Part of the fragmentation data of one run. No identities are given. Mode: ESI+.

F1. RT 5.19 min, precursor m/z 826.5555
strong (>30%): 808.583 385.275 327.289
medium (5-30%): 809.527 791.525 549.494 387.286 375.288 339.290 337.274 325.273 184.073
weak (<5%): 667.521 641.502 637.514 373.270 351.288

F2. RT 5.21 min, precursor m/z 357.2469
strong (>30%): 357.251 348.242 162.948
medium (5-30%): 340.363 338.969 264.282 240.034 236.237 222.019 195.035 180.958 118.920
weak (<5%): 348.268 306.667 253.144 237.013 236.977 184.077 59.067

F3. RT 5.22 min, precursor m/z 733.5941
strong (>30%): 675.543 184.074
medium (5-30%): 733.586

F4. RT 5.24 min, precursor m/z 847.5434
strong (>30%): 789.594 385.270 365.303 184.074
medium (5-30%): 844.818 829.607 829.569 829.537 800.593 789.555 788.608 788.488 788.466 784.584 771.601 759.577 748.538 698.523 697.498 675.547 664.518 664.483 663.497 387.287 363.288 185.077
weak (<5%): 816.498 385.302

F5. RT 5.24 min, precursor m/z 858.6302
strong (>30%): 800.579
medium (5-30%): 782.575 184.074
weak (<5%): 798.508 798.470 698.522 624.511

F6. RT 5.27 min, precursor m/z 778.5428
strong (>30%): 761.531 339.288 325.272
medium (5-30%): 743.520 589.515 184.073
weak (<5%): 725.509 637.480 353.304 337.274 327.289 311.259

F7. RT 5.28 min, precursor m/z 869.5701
strong (>30%): 675.540
medium (5-30%): 184.073

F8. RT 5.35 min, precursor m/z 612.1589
strong (>30%): 612.160 355.070 297.083 281.053
medium (5-30%): 595.134 577.475 373.077 371.101 299.063 266.996 223.064 207.033
weak (<5%): 577.517 577.431 559.496 559.468 487.061 457.021 373.095 339.298 325.274 270.234 268.982 265.017 225.044

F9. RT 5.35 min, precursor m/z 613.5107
strong (>30%): 613.512 356.071 281.051
medium (5-30%): 596.144 596.125 578.480 483.410 355.068 300.066 299.061 298.086 297.082 282.053 224.062 223.067 207.032 195.034 59.063
weak (<5%): 578.434 560.489 374.090 373.085 328.260 326.276 282.076 266.997 266.019 208.037

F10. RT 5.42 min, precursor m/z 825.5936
strong (>30%): 807.567 184.073
medium (5-30%): 767.546 766.502 642.509 626.523 340.291 185.077
weak (<5%): 822.941 766.462 666.512 631.487 522.367 486.361 485.359 388.286 387.285 341.297 339.289

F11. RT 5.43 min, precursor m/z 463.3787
strong (>30%): 463.379 445.364
medium (5-30%): 427.354 417.363 403.357 399.364 177.092 167.068 165.052
weak (<5%): 446.132 446.124 409.338 403.386 403.278 361.277 342.019 307.296 263.207 203.146 197.084 195.043 193.082 165.093 149.099 139.077 135.082 69.078

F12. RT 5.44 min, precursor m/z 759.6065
strong (>30%): 701.557 184.073
medium (5-30%): 699.534 618.520
weak (<5%): 741.528

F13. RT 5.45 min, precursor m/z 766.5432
strong (>30%): 766.539 749.529 339.289 313.274
medium (5-30%): 731.519 625.516 577.510 341.305 184.073
weak (<5%): 576.507 575.499

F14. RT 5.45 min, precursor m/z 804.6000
strong (>30%): 804.600
medium (5-30%): 787.551 786.598 365.304 351.289 339.289 325.274 184.073
weak (<5%): 802.020 786.538 786.511 769.535 761.460 746.565 705.515 704.518 681.511 663.554 663.497 645.531 645.486 615.535 521.413 363.286 353.305 337.275 327.289 185.076

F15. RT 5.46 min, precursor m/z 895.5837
strong (>30%): 701.558
medium (5-30%): 184.073

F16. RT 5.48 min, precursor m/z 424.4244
strong (>30%): 424.424 59.063
medium (5-30%): 406.400 364.260 239.151
weak (<5%): 407.339 394.419 355.247 322.305 149.020

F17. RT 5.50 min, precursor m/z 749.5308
strong (>30%): 564.506 339.289 313.273 184.073
medium (5-30%): 731.521 704.514 691.538 608.474 563.498 185.076
weak (<5%): 723.543 705.541 699.541 690.493 577.518 324.256 195.035

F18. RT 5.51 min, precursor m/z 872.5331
strong (>30%): 678.558
medium (5-30%): 677.553 184.073
weak (<5%): 814.596 812.487 704.519 185.077

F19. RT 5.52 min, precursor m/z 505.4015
strong (>30%): 59.062
weak (<5%): 311.354

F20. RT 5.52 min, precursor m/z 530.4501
strong (>30%): 431.350
medium (5-30%): 235.136 167.068
weak (<5%): 495.442 207.098 100.113

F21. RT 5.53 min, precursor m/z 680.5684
strong (>30%): 680.564
medium (5-30%): 551.492 186.077 185.077 184.073
weak (<5%): 678.383 678.358 677.536 663.501 663.434 550.492 549.503 549.480 187.080 125.001 100.111

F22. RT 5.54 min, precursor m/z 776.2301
strong (>30%): 776.230 445.120 429.088 371.101 355.070
medium (5-30%): 741.192 519.137 503.106 341.018 297.082 281.052 266.999 223.063
weak (<5%): 587.500 415.037 389.110 359.028 340.294 339.289 299.061 285.010 221.084 207.032 184.073 149.045 147.066

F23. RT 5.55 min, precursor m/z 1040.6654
strong (>30%): 1040.670 1022.662 536.501
medium (5-30%): 860.614 554.512 518.495
weak (<5%): 936.477 878.620 846.636 846.570 846.532 716.563 698.576 698.551 698.529 677.558 554.526 518.531 506.493 355.075 341.024 264.269

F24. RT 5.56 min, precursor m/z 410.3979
strong (>30%): 410.404 392.423 149.023
medium (5-30%): 393.326 393.310 393.228 391.157 261.151 69.073
weak (<5%): 393.267 393.206 392.392 279.164 184.075 167.032 115.083 115.074 71.088 57.072

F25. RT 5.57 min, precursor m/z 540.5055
strong (>30%): 540.504 327.198
medium (5-30%): 523.430 523.408 522.518 250.258 207.097 193.085 133.086 89.061 59.064
weak (<5%): 522.477 467.358 195.034 100.117 99.057

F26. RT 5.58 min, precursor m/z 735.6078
strong (>30%): 677.558 184.072
medium (5-30%): 563.508 550.496
weak (<5%): 733.226 717.507 690.567 623.526 594.517 576.508 575.516 550.472 549.487 339.297 185.077

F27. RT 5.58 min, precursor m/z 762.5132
strong (>30%): 704.521
medium (5-30%): 184.073

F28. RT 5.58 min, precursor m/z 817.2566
strong (>30%): 817.257
medium (5-30%): 800.556 800.532 782.540 364.293 363.288 340.290 339.287 59.062
weak (<5%): 799.557 799.527 764.541 764.516 759.582 759.556 730.537 704.528 628.537 628.510 627.513 600.517 366.310 365.304 363.128 337.269 271.241 185.076 184.074

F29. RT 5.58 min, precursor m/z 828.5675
strong (>30%): 828.558
medium (5-30%): 811.551 810.601 375.289 339.290 184.072
weak (<5%): 825.935 793.531 775.532 729.518 639.531 551.508 387.287 361.277 353.307 327.292

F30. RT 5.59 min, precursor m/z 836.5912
strong (>30%): 836.587 778.537
medium (5-30%): 651.534 184.073
weak (<5%): 818.573

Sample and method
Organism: Homo sapiens
Method: positive mode QTOF
Strain: HepG2
Material: cultured liver cells
Title: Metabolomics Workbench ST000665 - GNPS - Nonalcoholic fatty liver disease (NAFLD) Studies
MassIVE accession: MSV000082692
